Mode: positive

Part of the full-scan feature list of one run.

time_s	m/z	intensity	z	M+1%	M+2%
42	642.884	2.8e2	-	-	-
42	127.028	1.2e2	-	-	-
42	385.927	9.3e1	-	-	-
42	644.870	8.9e1	-	-	-
42	147.055	7.2e1	-	-	-
43	223.991	5.6e2	-	-	-
43	640.889	5.1e2	-	-	-
43	638.886	4.1e2	-	-	-
43	639.893	4.1e2	-	-	-
43	641.885	3.8e2	-	-	-
43	112.007	3.4e2	-	-	-
43	200.976	3.3e2	-	-	-
43	669.845	3.2e2	-	-	-
43	382.934	2.7e2	-	-	-
43	413.889	2.5e2	-	-	-
43	128.022	2.2e2	-	-	-
43	224.995	2.2e2	-	-	-
43	643.876	1.9e2	-	-	-
43	268.954	1.9e2	-	-	-
43	170.069	1.4e2	-	-	-
43	114.991	1.3e2	1	13	15
43	700.805	1.2e2	1	59	-
43	415.885	1.2e2	-	-	-
43	112.970	1.0e2	-	-	-
43	612.892	1.0e2	-	-	-
43	244.022	1.0e2	-	-	-
43	231.931	9.9e1	-	-	-
43	613.879	9.0e1	-	-	-
43	412.929	8.4e1	-	-	-
43	611.897	8.3e1	-	-	-
43	498.916	7.2e1	-	-	-
43	614.880	7.0e1	-	-	-
43	256.948	6.9e1	-	-	-
43	583.899	6.3e1	-	-	-
43	110.000	8.2e2	-	-	-
43	182.964	4.1e2	-	-	-
43	129.040	3.7e2	-	-	-
43	111.011	3.4e2	-	-	-
43	671.844	3.0e2	1	66	-
43	140.964	2.7e2	-	-	-
43	243.023	2.6e2	-	-	-
43	213.919	2.5e2	-	-	-
43	670.845	2.3e2	-	-	-
43	151.040	1.6e2	1	18	-
43	183.967	1.3e2	-	-	-
43	410.931	1.1e2	-	-	-
43	526.904	1.1e2	-	-	-
43	202.977	1.1e2	-	-	-
43	201.979	1.0e2	-	-	-
43	527.897	9.8e1	-	-	-
43	270.954	9.7e1	-	-	-
43	130.040	9.6e1	-	-	-
43	112.972	9.4e1	-	-	-
43	411.930	8.3e1	-	-	-
43	610.891	8.1e1	-	-	-
43	131.041	7.5e1	-	-	-
43	214.922	7.3e1	-	-	-
43	555.863	7.3e1	-	-	-
43	674.836	7.1e1	-	-	-
43	528.896	6.4e1	-	-	-
44	225.991	2.2e2	-	-	-
44	384.933	1.9e2	-	-	-
44	383.933	1.6e2	-	-	-
44	184.963	1.4e2	-	-	-
44	441.883	8.0e1	-	-	-
44	299.908	1.0e2	-	-	-
44	255.948	7.7e1	-	-	-
46	320.871	9.3e2	1	21	45
47	274.880	4.6e2	-	-	-
47	526.764	2.8e2	-	-	-
47	442.804	2.5e2	-	-	-
47	190.916	1.7e2	-	-	-
47	510.790	1.6e2	-	-	-
47	276.879	1.3e2	-	-	-
47	458.777	3.1e2	-	-	-
47	700.644	1.7e2	-	-	-
47	784.613	1.5e2	-	-	-
47	600.708	1.1e2	-	-	-
48	206.886	1.5e3	-	-	-
48	122.925	9.8e2	-	-	-
48	292.852	7.8e2	-	-	-
48	208.889	4.4e2	-	-	-
48	542.738	3.5e2	-	-	-
48	460.775	1.8e2	-	-	-
48	294.850	1.1e2	-	-	-
48	374.816	9.2e1	-	-	-
48	958.503	8.0e1	-	-	-
48	858.556	6.5e1	-	-	-
48	124.926	2.0e2	-	-	-
49	208.976	1.1e3	-	-	-
49	112.899	4.3e2	-	-	-
49	175.122	2.6e2	-	-	-
49	204.874	2.1e2	-	-	-
50	185.037	5.9e2	-	-	-
50	171.021	4.4e2	-	-	-
50	133.064	1.0e2	-	-	-
50	105.112	9.9e1	-	-	-
51	258.116	1.7e2	-	-	-
51	215.023	3.1e2	-	-	-
51	102.057	1.6e2	-	-	-
51	134.051	7.6e1	-	-	-
52	148.061	5.0e2	-	-	-
52	147.078	3.4e2	-	-	-
52	104.072	1.6e2	-	-	-
52	219.032	2.1e2	-	-	-
52	203.057	1.0e2	-	-	-
53	455.122	6.3e2	1	21	-
53	197.011	1.4e2	-	-	-
53	159.054	1.0e2	-	-	-
54	293.068	8.0e2	-	-	-
55	116.069	4.8e2	-	-	-
55	725.211	7.3e1	-	-	-
55	543.137	5.4e2	1	25	14
55	335.070	4.8e2	-	-	-
55	490.186	3.6e2	-	-	-
55	325.117	3.6e2	-	-	-
55	1065.321	1.9e2	1	37	-
55	277.113	1.9e2	-	-	-
55	343.129	1.7e2	-	-	-
55	161.096	1.5e2	-	-	-
55	145.054	1.2e2	-	-	-
55	783.220	9.3e1	-	-	-
55	666.184	8.8e1	-	-	-
55	163.064	7.9e1	-	-	-
56	276.125	5.0e2	-	-	-
56	127.041	1.9e2	-	-	-
56	707.219	1.7e2	-	-	-
56	484.123	1.5e2	-	-	-
56	123.058	1.3e2	-	-	-
56	476.171	1.2e2	-	-	-
56	738.163	8.3e1	1	56	-
56	673.186	6.8e1	-	-	-
56	381.072	3.1e3	-	-	-
56	382.085	8.7e2	-	-	-
56	365.109	6.9e2	1	18	-
56	383.084	6.7e2	1	17	7
56	263.020	5.5e2	-	-	-
56	723.203	4.3e2	-	-	-
56	247.049	1.7e2	-	-	-
56	643.176	1.3e2	-	-	-
56	613.165	9.9e1	-	-	-
56	381.552	7.2e1	-	-	-
56	134.048	6.9e1	-	-	-
57	460.210	3.5e2	1	24	-
57	265.025	7.2e1	-	-	-
57	118.087	2.9e2	-	-	-
57	229.161	7.1e1	-	-	-
58	277.039	2.1e2	-	-	-
58	623.066	1.1e2	-	-	-
59	242.994	5.7e2	-	-	-
59	280.956	9.1e1	-	-	-
59	227.023	8.5e1	-	-	-
59	169.016	8.4e1	-	-	-
73	276.127	7.7e1	-	-	-
79	348.074	9.3e2	1	22	5
79	118.088	2.2e2	-	-	-
79	152.061	6.7e1	-	-	-
80	484.123	1.9e2	-	-	-
80	277.038	1.3e2	-	-	-
80	364.071	8.3e1	1	28	-
85	133.035	8.8e1	-	-	-
85	150.061	1.4e2	-	-	-
89	242.993	1.9e2	-	-	-
89	169.016	2.6e2	1	7	-
89	242.997	2.1e2	-	-	-
89	143.038	7.8e1	-	-	-
89	141.021	6.2e1	-	-	-
89	125.026	6.2e1	-	-	-
90	449.976	9.5e1	-	-	-
90	113.027	7.9e1	-	-	-
91	129.020	1.9e2	-	-	-
91	437.984	1.8e2	-	-	-
91	438.988	1.8e2	-	-	-
91	393.990	1.8e2	1	17	-
91	437.977	1.6e2	-	-	-
91	139.005	1.6e2	1	8	-
92	337.596	8.8e1	2	59	-
92	673.188	7.2e1	-	-	-
107	123.046	2.5e2	1	14	-
108	643.178	3.0e2	1	27	16
108	514.138	8.4e1	-	-	-
108	130.053	7.7e1	-	-	-
109	322.088	4.2e2	1	22	-
109	322.594	1.2e2	-	-	-
109	332.142	2.5e2	-	-	-
109	330.064	7.4e1	-	-	-
111	113.037	7.9e1	-	-	-
111	229.160	7.0e1	-	-	-
112	182.082	5.9e2	-	-	-
112	165.056	3.9e2	1	12	-
113	307.085	3.7e2	2	29	-
113	613.169	3.3e2	1	27	16
113	136.078	2.1e2	1	14	-
113	308.086	1.1e2	-	-	-
113	123.048	1.0e2	-	-	-
113	183.090	8.7e1	-	-	-
113	147.047	7.8e1	-	-	-
113	346.065	7.6e1	-	-	-
113	101.026	9.8e1	-	-	-
113	484.127	8.7e1	-	-	-
113	241.160	6.8e1	-	-	-
117	348.077	4.0e2	1	15	-
119	268.095	1.5e3	-	-	-
119	269.114	4.8e2	1	18	-
119	136.064	3.8e2	1	12	-
122	132.099	6.1e2	-	-	-
122	152.058	1.1e2	1	9	-
122	133.107	8.5e1	-	-	-
126	346.121	1.1e2	-	-	-
127	334.169	9.1e1	-	-	-
130	229.160	1.2e2	-	-	-
131	261.151	8.5e1	-	-	-
132	568.148	7.1e1	-	-	-
138	538.138	7.3e1	-	-	-
148	247.135	1.2e2	-	-	-
153	167.094	2.4e2	-	-	-
153	121.085	1.4e2	-	-	-
153	131.052	7.6e1	-	-	-
155	141.963	7.6e1	-	-	-
156	434.168	6.7e1	-	-	-
163	219.137	2.3e2	-	-	-
170	203.141	1.4e2	-	-	-
170	219.054	1.0e2	-	-	-
172	141.962	7.7e1	-	-	-
174	235.149	7.4e1	-	-	-
174	231.176	7.1e1	-	-	-
175	474.178	6.0e2	1	27	-
176	243.138	8.0e1	-	-	-
185	231.175	8.0e1	-	-	-
187	229.160	8.8e1	1	11	-
188	448.198	7.7e2	1	27	-
188	700.158	7.8e1	-	-	-
191	206.106	7.4e1	-	-	-
193	307.175	1.4e2	-	-	-
195	561.248	1.6e2	-	-	-
196	141.960	7.0e1	-	-	-
197	359.235	1.1e2	-	-	-
200	231.174	2.5e2	-	-	-
200	757.222	7.0e1	-	-	-
205	141.963	6.9e1	-	-	-
208	787.234	1.0e2	-	-	-
210	611.169	1.3e2	1	33	-
214	457.123	6.7e1	-	-	-
216	1161.301	2.7e2	1	57	-
216	580.146	1.3e2	-	-	-
216	607.615	6.4e1	-	-	-
216	582.159	2.3e3	1	30	7
216	693.087	1.4e2	1	31	-
216	608.117	9.0e1	2	47	-
217	436.181	1.8e2	-	-	-
218	438.193	8.5e1	1	23	-
219	177.057	1.6e2	1	12	-
219	727.220	7.1e1	-	-	-
220	449.115	1.0e2	-	-	-
220	467.127	9.3e1	1	26	-
222	401.166	1.3e2	1	15	-
223	743.211	8.6e1	1	35	-
226	595.171	2.0e2	-	-	-
226	265.161	9.5e1	-	-	-
227	1214.212	9.9e1	1	116	-
227	582.159	4.6e3	1	36	7
227	1161.303	4.6e2	-	-	-
227	1741.446	4.1e2	1	75	49
227	580.150	2.4e2	-	-	-
227	563.143	2.1e2	1	29	-
227	583.870	1.6e2	-	-	-
227	608.113	8.8e1	-	-	-
228	613.150	1.8e2	1	34	11
228	582.690	1.2e2	-	-	-
228	1163.307	1.1e2	-	-	-
228	597.155	7.2e1	-	-	-
228	579.143	2.4e2	-	-	-
229	406.171	1.3e2	-	-	-
230	408.185	6.9e1	-	-	-
231	245.190	2.0e2	-	-	-
231	634.068	7.5e1	-	-	-
232	1145.312	1.7e2	-	-	-
233	566.162	2.6e3	1	30	5
233	547.147	2.0e2	1	26	-
234	233.089	1.2e2	-	-	-
234	723.100	6.6e1	-	-	-
235	209.157	6.4e1	-	-	-
235	612.172	3.2e3	1	33	10
235	610.152	1.6e2	-	-	-
235	664.081	1.5e2	-	-	-
235	665.083	1.4e2	-	-	-
235	612.736	8.8e1	-	-	-
236	610.159	1.7e2	-	-	-
236	515.144	8.4e1	-	-	-
237	640.273	6.6e1	-	-	-
238	727.215	2.6e2	1	34	11
239	595.172	3.7e2	1	33	10
240	337.060	1.6e2	-	-	-
241	209.160	7.2e1	-	-	-
242	652.816	1.5e2	-	-	-
243	1183.224	1.3e2	-	-	-
243	566.159	5.1e3	1	36	7
243	547.149	4.5e2	1	28	-
243	245.190	1.9e2	-	-	-
243	566.867	1.6e2	-	-	-
244	1129.311	4.4e2	1	55	-
244	1693.464	4.3e2	1	92	44
244	565.722	2.4e2	-	-	-
244	587.141	7.0e1	-	-	-
244	956.135	1.1e2	1	72	-
245	727.218	9.8e1	-	-	-
245	1294.217	6.5e1	-	-	-
245	340.077	8.0e2	-	-	-
245	341.085	1.8e2	-	-	-
245	730.051	1.5e2	1	55	-
245	437.999	8.7e1	1	27	-
245	1068.138	8.3e1	-	-	-
246	611.166	2.3e2	1	26	13
247	449.106	2.2e3	-	-	-
247	450.117	6.3e2	-	-	-
249	566.163	2.9e3	1	29	-
249	1129.312	1.5e2	1	65	-
249	618.069	7.0e1	-	-	-
249	1693.469	6.8e1	-	-	-
250	547.149	2.4e2	-	-	-
250	1182.234	8.2e1	1	105	64
251	181.053	6.7e1	-	-	-
253	595.168	2.4e3	1	34	-
255	236.180	5.7e2	-	-	-
257	596.177	3.7e3	1	32	7
257	433.118	2.9e2	-	-	-
257	649.093	1.5e2	-	-	-
257	1242.238	1.2e2	1	91	-
257	648.080	1.9e2	-	-	-
257	552.325	6.8e1	-	-	-
260	480.226	9.8e2	1	29	-
260	611.178	6.4e1	-	-	-
260	158.966	6.2e1	-	-	-
261	141.963	6.7e1	-	-	-
262	179.075	8.7e1	-	-	-
263	757.203	6.0e3	1	36	12
263	565.162	2.8e2	-	-	-
263	597.188	6.8e1	-	-	-
263	197.085	6.2e1	-	-	-
265	787.211	7.4e3	1	36	12
265	626.189	3.5e3	1	32	8
265	482.243	6.8e2	1	29	-
265	463.131	1.7e2	-	-	-
265	629.178	9.6e1	-	-	-
265	678.096	1.3e2	-	-	-
265	679.100	9.2e1	1	42	-
265	819.206	8.1e1	1	58	-
265	801.196	7.0e1	1	51	-
266	535.149	6.7e2	1	31	-
267	480.227	9.2e2	1	29	-
268	579.181	9.0e1	-	-	-
268	737.085	6.4e1	-	-	-
269	611.166	6.2e1	-	-	-
269	482.245	4.9e2	1	26	-
269	496.227	7.3e1	-	-	-
270	771.219	7.9e1	-	-	-
270	801.235	1.3e2	-	-	-
270	653.146	1.1e2	-	-	-
271	683.151	1.2e3	1	33	10
271	595.177	3.5e2	-	-	-
271	653.140	1.6e2	-	-	-
271	715.147	1.4e2	-	-	-
271	682.151	6.4e1	-	-	-
272	279.178	1.0e2	-	-	-
273	433.119	5.6e2	1	24	6
273	113.967	6.4e1	-	-	-
273	496.229	9.3e1	-	-	-
274	757.211	1.2e2	1	35	-
277	347.178	6.4e1	-	-	-
278	339.078	3.5e2	-	-	-
278	233.087	6.9e1	-	-	-
279	358.145	1.0e2	-	-	-
279	503.195	1.2e3	1	30	-
279	311.133	3.5e2	1	27	-
279	341.144	3.2e2	1	23	-
279	323.132	2.5e2	-	-	-
279	593.156	2.5e2	-	-	-
279	538.238	2.1e2	-	-	-
279	520.201	1.7e2	-	-	-
279	669.179	1.2e2	-	-	-
279	505.209	8.9e1	-	-	-
279	137.063	7.7e1	-	-	-
279	539.232	6.6e1	-	-	-
280	757.208	3.6e2	1	42	-
280	787.216	2.2e2	-	-	-
281	147.046	2.9e2	1	13	-
281	595.170	1.3e2	1	35	-
281	165.056	7.1e1	-	-	-
281	331.159	1.6e2	-	-	-
283	463.129	4.9e2	1	32	-
284	449.114	3.3e2	-	-	-
284	655.196	1.1e2	-	-	-
285	479.128	7.4e1	-	-	-
285	158.965	6.3e1	1	15	-
286	321.066	2.5e2	-	-	-
286	801.242	7.2e1	-	-	-
288	577.166	9.6e1	-	-	-
290	147.048	1.3e2	-	-	-
290	375.010	6.3e1	-	-	-
291	802.235	4.9e3	1	32	9
